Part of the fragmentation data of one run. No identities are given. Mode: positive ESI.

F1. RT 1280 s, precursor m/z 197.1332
[[57.0718,6] [70.0672,20] [72.0829,6] [72.9392,5] [86.0987,7] [90.9500,8] [91.0566,4] [98.9778,89] [104.9659,19] [116.0732,6] [116.9886,37] [119.0216,4] [120.0834,4] [121.0103,5] [130.9657,6] [130.9847,4] [132.9611,100] [134.9614,5] [134.9993,6] [135.0260,6] [145.0005,16] [146.9770,14] [149.0265,7] [149.9641,8] [150.9719,48] [163.0215,34] [163.9800,5] [164.9879,5] [169.0009,5] [173.9646,7] [174.9727,4] [177.0107,4] [181.0324,9] [187.0119,10] [191.9754,41] [197.1324,5]]

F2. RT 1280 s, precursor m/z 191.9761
[[57.0718,4] [70.0673,13] [72.0829,3] [72.9393,3] [86.0987,4] [90.9501,6] [91.0567,3] [98.9778,100] [101.0108,3] [102.9707,3] [104.9659,19] [114.9503,4] [116.9886,36] [119.0216,4] [121.0103,4] [130.9658,5] [130.9847,3] [132.9611,73] [134.9614,4] [134.9993,4] [135.0261,4] [145.0005,10] [146.9770,12] [149.0265,4] [149.9641,4] [150.9720,29] [159.0164,3] [161.0994,3] [163.0215,24] [164.9879,3] [169.0010,3] [173.9646,5] [174.9727,3] [181.0325,4] [187.0120,5] [191.9755,23]]

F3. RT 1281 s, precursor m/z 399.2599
[[57.0720,7] [70.0675,100] [71.0708,4] [72.0831,24] [73.0492,8] [84.0469,4] [84.0833,4] [86.0990,21] [89.0623,7] [91.0600,9] [98.9869,5] [105.0727,4] [110.0742,5] [115.0895,5] [116.0736,13] [118.0893,4] [120.0839,13] [129.1054,5] [133.0891,6] [136.0789,8] [155.0851,8] [183.1536,6] [211.1490,4] [215.1440,4] [217.1386,7] [227.1079,5] [229.1600,49] [230.1188,28] [230.1636,5] [235.1494,4] [244.1347,7] [245.1187,8] [245.1340,5] [285.0160,5] [344.1892,14] [383.2372,4]]

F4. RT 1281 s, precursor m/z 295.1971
[[57.0720,28] [69.0722,10] [70.0675,100] [71.0879,10] [72.0831,25] [73.0492,9] [81.0723,11] [83.0880,10] [85.1037,7] [86.0990,23] [89.0623,8] [91.0569,9] [91.0600,7] [95.0882,12] [97.1039,7] [98.9781,15] [98.9869,6] [103.0781,7] [105.0727,7] [109.1040,9] [116.0736,20] [118.0893,9] [119.0886,7] [120.0838,14] [133.0891,7] [136.0789,9] [149.0268,9] [229.1600,61] [230.1188,39] [230.1635,8] [235.1746,17] [244.1347,7] [245.1188,10] [274.2803,8] [277.1861,16] [290.2755,8]]

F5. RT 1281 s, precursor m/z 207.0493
[[57.0719,7] [70.0673,26] [72.0830,6] [83.0879,4] [86.0988,8] [90.9501,7] [91.0567,4] [95.0880,4] [98.9779,62] [104.9660,13] [116.0734,5] [116.9887,29] [119.0217,4] [120.0836,4] [121.0105,5] [130.9659,6] [130.9849,5] [132.9612,100] [134.9615,5] [134.9995,4] [135.0262,5] [145.0007,19] [146.9771,14] [149.0266,6] [149.9643,8] [150.9721,46] [163.0217,30] [164.9881,5] [169.0012,5] [173.9648,6] [176.9883,5] [177.0377,5] [181.0326,10] [187.0121,11] [191.9757,37] [197.1326,5]]

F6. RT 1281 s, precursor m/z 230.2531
[[57.0720,22] [58.0672,6] [69.0722,10] [70.0674,98] [71.0878,9] [72.0831,22] [81.0723,10] [83.0880,10] [86.0989,28] [90.9503,9] [91.0568,11] [95.0882,12] [97.1038,7] [98.9780,33] [109.1040,9] [116.0735,20] [116.9889,16] [118.0892,9] [120.0838,14] [121.1042,6] [132.9614,100] [145.0009,16] [146.9773,8] [149.0268,13] [149.9645,13] [150.9724,50] [163.0219,13] [173.9650,7] [183.1535,6] [187.0124,10] [191.9760,51] [197.1329,11] [205.9924,11] [211.1489,28] [221.1222,7] [230.2529,11]]

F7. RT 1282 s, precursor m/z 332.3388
[[57.0720,10] [69.0722,4] [70.0674,100] [71.0879,4] [72.0831,27] [73.0491,6] [81.0723,4] [83.0880,4] [84.0833,4] [86.0990,24] [89.0623,7] [91.0568,5] [91.0600,5] [95.0882,4] [98.9780,5] [105.0727,4] [110.0741,4] [115.0895,4] [116.0736,17] [118.0893,6] [119.0886,4] [120.0838,12] [129.1054,5] [133.0891,5] [136.0789,6] [155.0851,7] [183.1535,6] [215.1439,8] [217.1386,5] [227.1079,5] [229.1599,62] [230.1188,37] [230.1634,7] [244.1346,8] [245.1187,9] [245.1340,5]]

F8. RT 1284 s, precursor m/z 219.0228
[[57.0719,14] [69.0721,6] [70.0674,45] [71.0878,6] [72.0830,10] [81.0723,6] [83.0879,6] [86.0989,14] [90.9502,8] [91.0567,7] [95.0881,7] [98.9780,33] [109.1039,6] [116.0734,9] [116.9888,16] [120.0837,6] [130.9660,6] [130.9849,7] [132.9613,100] [145.0008,30] [146.9772,14] [149.0267,10] [149.9644,13] [150.9722,48] [163.0218,14] [163.9804,5] [169.0013,6] [173.9649,8] [176.9884,6] [181.0328,6] [181.1012,5] [187.0123,19] [191.9758,51] [197.1328,10] [205.9922,8] [211.1487,24]]

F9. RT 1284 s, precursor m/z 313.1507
[[57.0720,28] [69.0722,10] [70.0675,100] [71.0879,11] [72.0831,24] [73.0492,12] [81.0724,11] [83.0880,11] [86.0990,27] [89.0623,9] [91.0569,7] [91.0600,12] [95.0882,11] [98.9781,15] [98.9869,9] [103.0782,11] [109.1041,9] [115.0896,6] [116.0736,24] [118.0893,10] [119.0886,8] [120.0839,12] [129.1055,6] [133.0892,7] [149.0269,9] [221.1224,7] [229.1600,74] [230.1189,49] [230.1636,8] [235.1747,17] [244.1348,10] [245.1189,13] [274.2803,11] [277.1861,12] [285.0161,10] [290.2755,8]]

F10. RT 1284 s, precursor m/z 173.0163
[[57.0717,2] [62.9310,2] [70.0671,8] [72.0828,2] [72.9391,3] [86.0986,3] [90.9499,5] [98.9776,100] [101.0106,4] [102.9705,3] [104.9657,12] [114.9501,4] [116.9884,25] [119.0214,3] [121.0101,3] [130.9656,4] [130.9845,3] [132.9608,64] [134.9612,3] [134.9991,3] [135.0258,3] [140.9634,3] [145.0003,8] [146.9767,9] [149.0262,6] [149.9639,3] [150.9717,24] [158.9767,3] [158.9995,5] [159.0160,2] [161.0151,3] [161.0325,3] [161.0991,3] [163.0212,19] [163.9797,2] [169.0007,4]]

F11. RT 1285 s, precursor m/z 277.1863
[[55.0563,7] [57.0720,36] [69.0722,13] [70.0674,100] [71.0878,12] [72.0831,22] [73.0491,12] [81.0723,14] [83.0880,12] [86.0989,23] [89.0623,8] [91.0569,11] [91.0600,8] [95.0882,16] [97.1039,9] [98.9780,14] [98.9868,8] [103.0781,12] [105.0727,7] [109.1040,11] [116.0736,19] [118.0892,7] [119.0886,9] [120.0838,19] [136.0789,8] [149.0268,12] [191.9761,7] [221.1224,7] [229.1599,52] [230.1188,30] [235.1746,22] [244.1347,7] [245.1189,11] [245.1342,9] [274.2802,9] [277.1860,16]]

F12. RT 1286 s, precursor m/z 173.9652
[[57.0717,2] [70.0672,6] [72.9391,3] [86.0986,3] [90.9500,5] [98.9776,100] [101.0107,3] [102.9705,3] [104.9657,13] [114.9500,2] [116.9884,37] [119.0214,5] [121.0101,3] [130.9656,4] [130.9845,4] [132.9609,65] [134.9612,4] [134.9991,5] [135.0259,4] [140.9634,3] [145.0003,9] [146.9768,10] [149.0263,7] [149.9639,4] [150.9717,28] [158.9767,3] [158.9995,5] [159.0162,2] [161.0152,3] [161.0326,3] [161.0992,3] [163.0213,19] [163.9798,2] [164.9877,2] [169.0007,4] [173.9644,6]]

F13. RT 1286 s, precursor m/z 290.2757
[[57.0720,39] [62.0623,8] [67.0565,8] [69.0722,15] [70.0675,100] [71.0879,15] [72.0832,26] [73.0492,13] [81.0724,16] [83.0881,15] [85.1037,9] [86.0990,27] [89.0624,11] [91.0569,12] [91.0601,10] [95.0883,18] [97.1039,11] [98.9781,14] [98.9869,9] [103.0782,11] [109.1041,12] [116.0736,19] [118.0893,10] [119.0886,9] [120.0839,16] [121.1043,9] [136.0790,9] [149.0270,12] [221.1225,8] [229.1600,47] [230.1189,30] [235.1747,14] [244.1348,7] [245.1190,9] [274.2804,8] [277.1861,15]]

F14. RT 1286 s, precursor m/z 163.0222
[[56.9667,2] [57.0718,2] [62.9310,2] [70.0672,4] [72.9392,3] [86.0986,1] [90.9500,5] [91.0565,2] [98.9777,100] [99.9810,2] [101.0107,4] [102.9705,3] [104.9657,10] [114.9501,4] [116.9884,20] [119.0215,3] [121.0102,2] [130.9656,3] [130.9846,2] [132.9609,45] [134.9613,2] [134.9992,2] [135.0259,2] [140.9635,2] [145.0003,5] [146.9768,6] [149.0263,4] [149.9639,2] [150.9717,12] [158.9768,2] [158.9995,6] [159.0162,1] [161.0152,2] [161.0326,2] [161.0992,2] [163.0213,13]]

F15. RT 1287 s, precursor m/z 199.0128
[[57.0718,6] [70.0673,16] [72.0829,4] [72.9393,5] [86.0987,6] [90.9501,8] [95.0880,4] [98.9778,67] [104.9659,16] [116.9886,27] [121.0104,6] [130.9658,6] [130.9847,7] [132.9611,100] [134.9615,5] [134.9994,4] [145.0006,22] [146.9770,15] [149.0266,6] [149.9642,8] [150.9720,48] [158.9768,4] [161.0154,4] [163.0216,25] [164.9880,5] [169.0010,6] [172.9962,4] [173.9646,6] [176.9882,6] [177.0376,4] [181.0325,7] [181.1009,5] [184.9963,4] [187.0120,13] [191.9755,37] [197.1325,8]]

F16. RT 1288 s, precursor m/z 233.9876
[[57.0720,38] [69.0722,15] [70.0674,100] [71.0878,14] [72.0831,22] [73.0491,9] [81.0723,15] [83.0880,16] [86.0989,29] [91.0568,14] [95.0882,18] [97.1038,11] [98.9780,26] [103.0781,10] [109.1040,13] [116.0735,13] [116.9889,12] [120.0838,15] [132.9614,93] [145.0008,26] [146.9773,10] [149.0268,21] [149.9645,10] [150.9723,39] [163.0219,14] [181.1013,14] [187.0124,19] [191.9760,63] [197.1330,18] [205.9924,13] [211.1488,42] [221.1222,11] [225.0480,9] [229.1597,26] [230.1186,16] [230.2530,11]]

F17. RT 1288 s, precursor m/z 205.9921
[[57.0719,10] [69.0721,5] [70.0674,28] [72.0830,7] [81.0722,5] [83.0879,5] [86.0989,9] [90.9502,8] [91.0568,5] [95.0881,6] [98.9780,68] [104.9660,7] [109.1039,5] [116.9888,29] [130.9659,6] [130.9849,8] [132.9613,100] [134.9616,5] [145.0007,23] [146.9772,14] [149.0267,7] [149.9643,9] [150.9722,50] [163.0217,23] [169.0012,6] [172.9964,5] [173.9648,7] [176.9884,8] [177.0377,5] [181.0327,8] [181.1012,6] [184.9965,5] [187.0122,14] [191.9758,42] [197.1328,9] [205.9921,5]]

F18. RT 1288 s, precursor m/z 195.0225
[[57.0718,6] [70.0672,16] [72.0829,4] [86.0987,6] [90.9501,8] [98.9778,94] [104.9659,15] [114.9502,4] [116.9886,39] [119.0216,5] [121.0103,5] [130.9658,6] [130.9847,8] [132.9611,100] [134.9614,6] [134.9993,5] [145.0005,19] [146.9770,16] [149.0265,6] [149.9641,7] [150.9720,45] [158.9768,4] [161.0154,5] [163.0215,26] [164.9879,5] [169.0010,5] [172.9961,4] [173.9646,8] [174.9727,4] [176.9881,7] [177.0107,5] [177.0375,4] [181.0324,7] [181.1008,6] [187.0119,12] [191.9755,41]]

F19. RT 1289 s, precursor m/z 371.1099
[[57.0720,13] [69.0723,6] [70.0675,100] [71.0879,6] [72.0832,28] [73.0492,14] [81.0724,5] [83.0881,6] [84.0833,6] [86.0990,28] [89.0623,11] [91.0600,15] [93.0394,7] [95.0883,6] [98.9781,6] [98.9870,11] [105.0727,8] [115.0896,7] [116.0737,13] [118.0893,5] [119.0887,7] [120.0839,13] [133.0892,9] [136.0790,7] [149.0269,6] [155.0852,6] [183.1536,7] [227.1080,6] [229.1600,43] [230.1189,28] [244.1347,8] [245.1189,14] [269.0045,5] [285.0162,10] [344.1893,17] [355.0782,7]]

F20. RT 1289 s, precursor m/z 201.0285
[[57.0718,7] [70.0673,28] [72.0829,7] [72.9393,4] [86.0988,10] [90.9501,7] [98.9778,74] [104.9659,9] [116.0733,6] [116.9886,32] [121.0104,4] [130.9658,6] [130.9848,10] [132.9611,100] [134.9615,6] [134.9994,5] [145.0006,27] [146.9770,13] [149.0266,7] [149.9642,9] [150.9720,46] [158.9769,5] [161.0155,5] [163.0216,23] [164.9880,4] [169.0011,7] [172.9962,5] [173.9646,7] [176.9882,8] [177.0375,4] [181.0326,7] [181.1009,7] [184.9963,5] [187.0120,16] [191.9755,42] [197.1325,7]]

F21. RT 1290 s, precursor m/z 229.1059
[[57.0720,20] [69.0721,9] [70.0674,100] [71.0878,7] [72.0831,21] [81.0723,9] [83.0880,8] [86.0989,27] [90.9502,9] [91.0568,10] [95.0881,11] [97.1038,7] [98.0627,7] [98.9780,31] [109.1040,7] [116.0735,13] [116.9888,13] [120.0837,12] [132.9614,95] [136.0788,8] [145.0008,11] [146.9773,8] [149.0267,12] [149.9644,13] [150.9723,48] [163.0219,9] [173.9649,7] [176.9884,7] [181.1013,11] [183.1534,7] [184.9966,6] [187.0123,9] [191.9759,44] [197.1329,19] [205.9923,8] [211.1488,37]]

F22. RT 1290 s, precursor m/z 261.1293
[[57.0720,39] [69.0722,15] [70.0675,100] [71.0879,15] [72.0831,19] [73.0492,16] [81.0724,17] [83.0880,16] [86.0990,23] [91.0569,12] [91.0600,12] [95.0882,20] [97.1039,10] [98.9780,12] [103.0781,12] [104.9951,10] [105.0727,8] [109.1041,15] [116.0736,17] [119.0886,9] [120.0838,21] [121.1043,10] [132.9615,15] [136.0789,10] [149.0268,16] [181.1014,14] [191.9761,21] [221.1223,10] [225.0481,10] [229.1599,44] [230.1188,25] [230.2531,9] [235.1746,24] [237.1174,9] [245.1342,13] [261.1292,8]]

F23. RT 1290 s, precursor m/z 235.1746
[[57.0720,32] [69.0722,14] [70.0674,100] [71.0878,12] [72.0831,20] [81.0723,15] [83.0880,14] [86.0989,27] [91.0568,13] [95.0881,18] [97.1038,10] [98.9780,20] [103.0781,10] [104.9950,9] [109.1040,11] [116.0735,13] [120.0838,14] [132.9614,74] [145.0008,19] [146.9773,10] [149.0267,21] [149.9644,11] [150.9723,36] [181.1012,17] [184.9967,10] [187.0123,14] [191.9759,60] [197.1329,19] [205.9923,13] [211.1488,48] [221.1222,10] [225.0480,9] [229.1597,28] [230.1186,16] [230.2529,10] [235.1745,19]]

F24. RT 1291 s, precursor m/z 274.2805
[[57.0720,37] [67.0565,7] [69.0722,14] [70.0675,100] [71.0879,13] [72.0831,20] [73.0492,16] [81.0724,16] [83.0881,14] [86.0990,25] [89.0624,9] [91.0569,12] [91.0600,10] [95.0883,19] [97.1039,10] [98.9781,12] [98.9869,8] [103.0782,14] [107.0884,8] [109.1041,13] [116.0736,17] [119.0886,9] [120.0839,19] [121.1043,9] [132.9615,8] [136.0790,12] [149.0269,15] [191.9761,10] [221.1225,8] [229.1600,40] [230.1189,22] [235.1747,18] [244.1348,10] [245.1189,9] [245.1341,10] [274.2804,9]]

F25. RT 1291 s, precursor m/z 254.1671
[[55.0563,11] [57.0720,52] [69.0722,20] [70.0675,100] [71.0879,18] [72.0831,21] [73.0492,16] [81.0724,22] [83.0880,21] [86.0990,27] [91.0568,21] [91.0600,11] [95.0882,25] [97.1039,15] [98.9781,17] [103.0782,11] [104.9951,14] [107.0884,11] [109.1041,20] [116.0736,15] [119.0886,11] [120.0839,25] [121.1043,13] [132.9615,31] [136.0789,15] [149.0269,23] [150.9725,13] [181.1014,27] [191.9761,35] [221.1224,15] [225.0481,13] [229.1599,33] [230.1189,20] [230.2532,13] [235.1747,34] [245.1338,17]]

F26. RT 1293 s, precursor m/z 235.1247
[[57.0720,36] [69.0722,15] [70.0674,100] [71.0878,13] [72.0831,22] [73.0491,10] [81.0723,16] [83.0880,16] [86.0989,30] [91.0568,13] [95.0882,19] [97.1038,12] [98.0627,11] [98.9780,21] [103.0781,11] [109.1040,14] [116.0735,11] [120.0838,15] [132.9614,87] [145.0008,18] [146.9773,12] [149.0268,22] [149.9644,12] [150.9724,38] [163.0219,11] [173.9648,10] [181.1013,22] [184.9967,13] [187.0124,18] [191.9760,67] [197.1329,25] [205.9923,14] [211.1488,48] [221.1221,10] [229.1597,21] [230.1187,14]]

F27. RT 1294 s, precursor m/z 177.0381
[[57.0718,3] [70.0672,10] [72.0828,3] [72.9392,3] [86.0986,4] [90.9500,5] [98.9777,100] [101.0107,4] [102.9706,3] [104.9657,10] [114.9501,4] [116.9884,31] [119.0215,4] [121.0102,3] [130.9656,4] [130.9846,5] [132.9609,65] [134.9613,3] [134.9992,4] [135.0260,3] [145.0004,11] [146.9769,9] [149.0264,7] [149.9640,4] [150.9718,29] [158.9767,4] [158.9996,5] [161.0152,4] [161.0327,3] [161.0993,3] [163.0213,17] [169.0008,4] [172.9959,4] [173.9644,6] [174.9724,4] [177.0373,3]]

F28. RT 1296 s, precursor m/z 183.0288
[[57.0718,4] [70.0672,11] [72.0829,3] [72.9392,4] [86.0987,5] [90.9500,6] [98.9778,100] [101.0108,4] [104.9658,8] [114.9502,5] [116.9885,31] [119.0216,4] [121.0103,5] [130.9657,5] [130.9846,7] [132.9610,85] [134.9614,4] [134.9993,4] [145.0005,14] [146.9769,11] [149.0266,5] [149.9641,6] [150.9719,34] [158.9769,6] [158.9997,4] [161.0154,5] [163.0214,21] [169.0009,5] [172.9960,5] [173.9645,7] [174.9726,4] [176.9881,7] [177.0106,3] [177.0374,4] [181.0324,4] [181.1008,4]]

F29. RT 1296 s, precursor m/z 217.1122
[[57.0719,14] [69.0721,6] [70.0674,37] [72.0830,10] [81.0722,7] [83.0879,7] [86.0989,13] [90.9502,8] [91.0568,6] [95.0881,7] [98.9780,40] [116.9888,19] [130.9660,7] [130.9849,9] [132.9613,100] [142.9850,7] [145.0007,31] [146.9772,18] [149.0267,10] [149.9643,11] [150.9722,46] [158.9797,6] [163.0218,16] [164.9881,5] [169.0013,7] [172.9964,8] [173.9648,8] [176.9884,7] [181.0328,7] [181.1012,13] [184.9966,9] [187.0122,19] [191.9758,54] [197.1328,18] [205.9921,8] [211.1487,29]]

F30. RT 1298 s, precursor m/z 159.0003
[[56.9667,2] [57.0718,2] [62.9310,2] [70.0672,4] [72.0828,2] [72.9392,2] [86.0986,2] [90.9500,4] [91.0566,2] [95.0879,2] [98.9777,100] [99.9810,2] [101.0107,4] [102.9706,3] [104.9657,6] [112.9935,2] [114.9501,4] [116.9884,24] [119.0215,3] [121.0102,2] [122.9528,2] [130.9656,3] [130.9845,3] [132.9609,49] [134.9612,2] [134.9992,2] [135.0260,2] [140.9635,4] [142.9617,2] [145.0004,6] [146.9768,6] [149.0264,5] [149.9639,2] [150.9718,13] [154.9848,2] [158.9996,8]]

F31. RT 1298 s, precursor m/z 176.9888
[[57.0718,3] [70.0672,7] [72.0829,3] [72.9392,4] [86.0987,3] [90.9500,6] [98.9777,100] [101.0107,4] [102.9706,3] [104.9658,8] [112.9936,3] [114.9502,5] [116.9885,32] [119.0215,4] [121.0102,4] [130.9657,4] [130.9846,6] [132.9610,68] [134.9613,3] [134.9992,3] [145.0004,11] [146.9769,9] [149.0264,7] [149.9640,4] [150.9718,29] [158.9767,4] [158.9996,5] [161.0153,4] [161.0327,3] [161.0993,3] [163.0213,16] [169.0008,4] [172.9960,4] [173.9644,6] [174.9725,3] [176.9880,5]]

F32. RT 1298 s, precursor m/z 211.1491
[[57.0719,8] [70.0673,22] [72.0830,6] [86.0988,8] [90.9502,7] [91.0567,5] [95.0881,5] [98.9779,56] [116.9887,27] [121.0105,5] [130.9659,6] [130.9849,6] [132.9612,100] [134.9616,5] [142.9850,5] [145.0007,28] [146.9771,15] [149.0266,8] [149.9643,9] [150.9721,47] [158.9792,6] [163.0217,21] [164.9881,5] [169.0012,7] [172.9963,7] [173.9647,7] [176.9884,9] [177.0377,7] [181.0327,7] [181.1011,7] [184.9964,8] [187.0121,17] [191.9757,48] [197.1327,15] [205.9921,5] [211.1486,19]]

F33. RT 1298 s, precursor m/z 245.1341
[[57.0720,37] [69.0722,16] [70.0674,100] [71.0878,14] [72.0831,16] [73.0491,13] [81.0723,17] [83.0880,16] [86.0989,35] [91.0569,15] [95.0882,20] [97.1039,11] [98.0627,10] [98.9780,15] [103.0781,11] [109.1040,14] [116.0735,9] [120.0838,16] [121.1042,9] [132.9614,62] [136.0789,10] [146.9774,9] [149.0268,19] [150.9724,28] [181.1014,18] [183.1535,12] [187.0124,8] [191.9760,51] [205.9924,10] [211.1489,67] [225.0480,12] [229.1599,15] [230.1187,10] [230.2530,9] [235.1746,21] [245.1342,11]]

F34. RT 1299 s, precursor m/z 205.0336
[[57.0719,8] [70.0673,21] [72.0830,6] [83.0879,4] [86.0988,9] [90.9501,7] [91.0567,5] [95.0880,5] [98.9779,64] [116.9887,29] [130.9659,6] [130.9848,12] [132.9612,100] [134.9615,4] [134.9995,5] [142.9850,4] [145.0006,22] [146.9771,15] [149.0266,7] [149.9643,9] [150.9721,49] [158.9770,7] [161.0156,4] [163.0216,20] [164.9880,5] [169.0011,6] [172.9963,7] [173.9646,7] [176.9883,11] [177.0377,7] [181.0326,7] [181.1010,7] [184.9964,7] [187.0120,14] [191.9756,43] [197.1327,12]]

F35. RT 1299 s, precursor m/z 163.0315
[[56.9666,2] [62.9310,3] [70.0671,4] [72.9392,2] [86.0986,2] [90.9500,4] [91.0565,2] [98.9776,100] [99.9810,2] [101.0107,4] [102.9705,3] [104.9657,6] [112.9935,2] [114.9501,4] [116.9884,27] [119.0214,3] [121.0101,3] [122.9528,2] [130.9656,3] [130.9845,4] [132.9609,53] [134.9612,2] [134.9991,3] [135.0259,2] [140.9635,4] [142.9617,2] [145.0003,7] [146.9768,7] [149.0264,5] [149.9639,3] [150.9717,16] [158.9768,4] [158.9995,8] [161.0152,4] [161.0325,3] [161.0992,2]]

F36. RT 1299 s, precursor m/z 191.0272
[[57.0718,6] [70.0673,18] [72.0829,6] [86.0987,7] [90.9501,7] [95.0880,4] [98.9778,100] [104.9659,10] [114.9503,5] [116.9886,37] [119.0216,4] [121.0104,5] [130.9658,6] [130.9847,10] [132.9611,97] [134.9994,5] [145.0005,20] [146.9770,15] [149.0266,6] [149.9642,7] [150.9720,43] [158.9770,5] [161.0154,5] [163.0215,23] [164.9880,4] [169.0010,6] [172.9961,6] [173.9646,8] [174.9727,4] [176.9882,8] [177.0107,5] [177.0375,5] [181.0325,5] [181.1009,6] [184.9963,6] [187.0119,12]]

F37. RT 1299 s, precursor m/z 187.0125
[[57.0719,5] [70.0673,17] [72.0830,5] [86.0988,6] [90.9502,6] [95.0880,3] [98.9779,100] [101.0109,4] [104.9660,9] [114.9503,3] [116.9887,35] [119.0217,4] [121.0104,5] [130.9659,4] [130.9848,7] [132.9612,75] [134.9994,4] [145.0006,13] [146.9771,12] [149.0267,5] [149.9642,5] [150.9721,32] [158.9779,4] [158.9998,4] [161.0155,3] [163.0216,19] [169.0011,4] [172.9962,5] [173.9646,6] [176.9883,5] [177.0108,4] [177.0376,3] [181.0326,5] [181.1009,5] [184.9964,5] [187.0120,8]]

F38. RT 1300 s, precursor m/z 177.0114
[[57.0718,3] [70.0672,8] [72.0829,3] [72.9392,3] [86.0987,4] [90.9500,5] [98.9777,100] [101.0107,4] [102.9706,3] [104.9658,8] [112.9936,3] [114.9502,4] [116.9885,30] [119.0215,4] [121.0103,3] [130.9657,4] [130.9846,6] [132.9610,63] [134.9613,3] [134.9993,3] [145.0004,10] [146.9769,9] [149.0265,6] [149.9640,4] [150.9719,27] [158.9767,4] [158.9996,5] [161.0153,4] [161.0327,3] [161.0993,3] [163.0214,15] [169.0008,4] [172.9960,4] [173.9644,5] [174.9725,3] [177.0105,3]]

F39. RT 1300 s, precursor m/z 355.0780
[[55.0563,7] [57.0720,26] [62.0622,7] [69.0722,10] [70.0675,100] [71.0879,10] [72.0831,32] [73.0492,35] [81.0724,12] [83.0881,9] [86.0990,35] [87.0466,8] [89.0623,13] [91.0569,9] [91.0600,38] [93.0393,11] [95.0882,13] [98.9781,9] [98.9869,17] [103.0782,14] [105.0727,9] [109.1041,8] [115.0896,9] [116.0736,16] [119.0886,13] [120.0839,12] [133.0892,11] [149.0268,12] [171.0182,7] [229.1600,29] [230.1188,20] [244.1347,9] [245.1189,14] [285.0161,25] [344.1894,18] [355.0778,18]]

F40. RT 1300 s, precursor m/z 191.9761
[[57.0719,6] [70.0673,18] [72.0830,5] [72.9393,4] [86.0988,7] [90.9501,7] [95.0880,4] [98.9779,98] [104.9659,10] [114.9503,4] [116.9887,39] [119.0217,5] [121.0104,6] [130.9659,6] [130.9848,10] [132.9612,100] [134.9615,4] [134.9994,5] [145.0006,18] [146.9771,15] [149.0267,6] [149.9642,7] [150.9721,41] [158.9771,5] [161.0155,5] [163.0216,24] [169.0011,5] [172.9962,7] [173.9647,7] [176.9882,7] [177.0376,5] [181.0326,6] [181.1010,6] [184.9963,5] [187.0120,11] [191.9756,36]]

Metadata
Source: Buttiauxella noackiae
MS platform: Q Exactive
Study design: Soil bacterial isolates from a citizen-science antibiotic discovery project were grown and extracted for LC-MS/MS. The dataset was used to mine non-ribosomal peptides by matching spectra to genomes. Runs are one per strain plus blanks or controls, with no treatment groups.
Preparation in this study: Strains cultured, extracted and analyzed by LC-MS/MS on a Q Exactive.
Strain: NSW 11
Title: Tiny Earth JGI strains Batch 1
Tags: Tiny Earth, JGI, Antibiotic Discovery
